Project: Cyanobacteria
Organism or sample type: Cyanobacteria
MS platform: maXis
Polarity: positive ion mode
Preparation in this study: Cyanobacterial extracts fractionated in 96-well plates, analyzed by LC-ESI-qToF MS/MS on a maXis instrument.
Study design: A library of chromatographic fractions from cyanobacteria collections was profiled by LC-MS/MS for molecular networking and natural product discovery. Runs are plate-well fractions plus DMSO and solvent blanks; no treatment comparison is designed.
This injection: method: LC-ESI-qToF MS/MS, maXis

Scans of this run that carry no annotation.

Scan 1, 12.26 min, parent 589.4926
Peak m/z, I
173.076, 59
173.140, 45
249.088, 100
275.200, 47
433.238, 41
456.937, 40
541.429, 40
587.349, 43
587.400, 56
587.467, 71

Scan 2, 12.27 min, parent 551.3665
Peak m/z, I
282.314, 16
319.218, 18
481.267, 22
508.539, 100
509.543, 48
510.550, 16
548.562, 17
549.305, 16
549.319, 16
549.485, 15

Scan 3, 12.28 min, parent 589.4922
Peak m/z, I
150.133, 38
249.083, 56
277.221, 36
497.080, 37
525.297, 80
531.352, 50
554.379, 35
587.399, 62
587.457, 100
587.524, 37

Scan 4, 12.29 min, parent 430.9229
Peak m/z, I
90.975, 9
158.960, 14
183.155, 10
226.951, 100
227.955, 17
294.942, 15
311.286, 13
361.250, 8
429.176, 9
429.313, 19

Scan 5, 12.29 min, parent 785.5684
Peak m/z, I
122.095, 32
158.967, 21
226.949, 28
519.368, 34
520.366, 18
649.495, 100
650.503, 35
651.863, 19
783.526, 25
783.601, 17

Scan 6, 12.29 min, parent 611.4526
Peak m/z, I
108.077, 15
235.129, 100
236.132, 29
263.160, 22
347.256, 16
348.263, 14
349.268, 14
549.497, 11
608.480, 12
609.480, 11

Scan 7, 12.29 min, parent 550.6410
Peak m/z, I
193.078, 12
237.241, 16
264.267, 12
303.155, 15
379.903, 13
481.256, 21
508.542, 100
509.545, 54
547.587, 15
548.421, 17

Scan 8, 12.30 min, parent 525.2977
Peak m/z, I
228.231, 24
245.112, 28
480.513, 100
481.514, 29
492.551, 20
522.548, 26
522.599, 38
523.302, 29
523.406, 35
523.602, 28

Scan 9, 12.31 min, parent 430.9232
Peak m/z, I
90.975, 10
158.965, 15
195.098, 11
226.951, 100
227.953, 16
265.984, 14
331.206, 11
429.237, 15
429.286, 18
429.322, 29

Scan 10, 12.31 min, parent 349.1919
Peak m/z, I
160.136, 26
201.133, 34
203.243, 20
221.146, 24
265.141, 21
279.912, 22
347.133, 32
347.169, 34
347.258, 100
347.291, 40

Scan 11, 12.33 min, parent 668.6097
Peak m/z, I
122.098, 44
226.948, 50
233.116, 89
272.172, 81
273.150, 100
283.256, 54
341.213, 55
362.920, 44
553.447, 46
623.495, 89

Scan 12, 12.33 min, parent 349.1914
Peak m/z, I
181.043, 28
218.172, 35
320.919, 41
322.139, 29
332.120, 29
347.130, 29
347.178, 27
347.216, 25
347.249, 100
347.333, 33

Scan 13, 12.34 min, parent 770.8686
Peak m/z, I
158.965, 43
226.953, 100
316.720, 28
362.925, 96
430.912, 41
498.896, 83
566.887, 37
573.384, 29
633.507, 71
710.915, 27

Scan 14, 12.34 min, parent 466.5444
Peak m/z, I
158.967, 46
226.957, 63
339.194, 43
419.229, 42
425.142, 56
442.254, 47
463.299, 92
463.779, 65
464.301, 100
464.354, 47

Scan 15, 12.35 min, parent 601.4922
Peak m/z, I
217.117, 9
226.952, 13
261.144, 9
299.162, 86
300.163, 11
362.924, 12
370.248, 18
598.443, 17
599.462, 46
601.483, 100

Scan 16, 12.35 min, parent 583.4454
Peak m/z, I
97.065, 57
158.965, 57
226.951, 51
291.194, 100
362.926, 51
447.910, 57
470.374, 96
471.385, 62
508.551, 53
537.567, 59

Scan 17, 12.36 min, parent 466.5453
Peak m/z, I
137.138, 45
226.952, 96
228.267, 35
242.281, 51
431.262, 37
463.293, 52
463.481, 47
463.778, 100
464.324, 41
464.873, 37

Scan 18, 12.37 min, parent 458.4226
Peak m/z, I
129.986, 50
172.118, 45
234.161, 44
256.978, 44
393.206, 44
415.267, 43
455.269, 74
455.317, 61
456.243, 100
456.304, 95

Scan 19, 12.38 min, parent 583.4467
Peak m/z, I
226.952, 100
243.940, 51
319.214, 56
379.913, 86
447.906, 53
536.569, 51
537.530, 67
549.489, 83
580.637, 55
581.649, 67

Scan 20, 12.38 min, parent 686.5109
Peak m/z, I
150.141, 15
226.955, 25
235.129, 29
260.205, 15
293.188, 14
345.236, 14
398.228, 30
643.549, 21
683.432, 100
684.442, 52

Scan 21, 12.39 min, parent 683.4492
Peak m/z, I
134.100, 29
319.224, 29
325.059, 30
347.253, 33
384.216, 30
398.229, 100
439.201, 47
613.332, 34
645.448, 30
681.510, 33

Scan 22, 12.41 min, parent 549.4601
Peak m/z, I
235.129, 14
263.162, 100
264.169, 13
265.172, 5
291.189, 5
298.345, 5
319.223, 11
481.264, 11
508.545, 13
547.374, 5

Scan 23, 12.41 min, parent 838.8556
Peak m/z, I
158.965, 14
226.953, 100
294.933, 14
362.922, 19
430.905, 16
466.552, 14
498.895, 20
566.888, 22
633.503, 16
702.861, 20

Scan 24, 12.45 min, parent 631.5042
Peak m/z, I
122.095, 37
125.117, 23
158.963, 42
226.949, 52
249.149, 22
319.226, 27
362.930, 44
430.916, 100
628.492, 26
629.468, 24

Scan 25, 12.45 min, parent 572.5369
Peak m/z, I
192.109, 39
193.084, 100
226.952, 21
231.135, 17
233.113, 18
286.237, 22
344.222, 17
505.421, 23
530.527, 20
570.306, 19

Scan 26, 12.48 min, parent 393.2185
Peak m/z, I
158.964, 80
180.108, 82
205.052, 100
226.949, 84
243.951, 82
274.238, 78
324.178, 100
342.350, 80
362.183, 88
391.180, 92

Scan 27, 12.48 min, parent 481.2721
Peak m/z, I
116.989, 30
191.934, 30
228.232, 28
345.172, 29
371.146, 29
414.227, 31
441.299, 100
442.297, 40
479.265, 33
479.316, 40

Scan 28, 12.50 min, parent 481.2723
Peak m/z, I
158.962, 41
226.950, 53
243.950, 39
375.203, 27
413.263, 36
441.295, 100
442.300, 33
478.439, 43
478.500, 24
479.266, 29

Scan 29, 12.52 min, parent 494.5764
Peak m/z, I
158.967, 7
159.046, 5
226.957, 14
268.312, 5
294.937, 8
362.931, 9
455.317, 5
491.196, 6
492.322, 6
494.577, 100
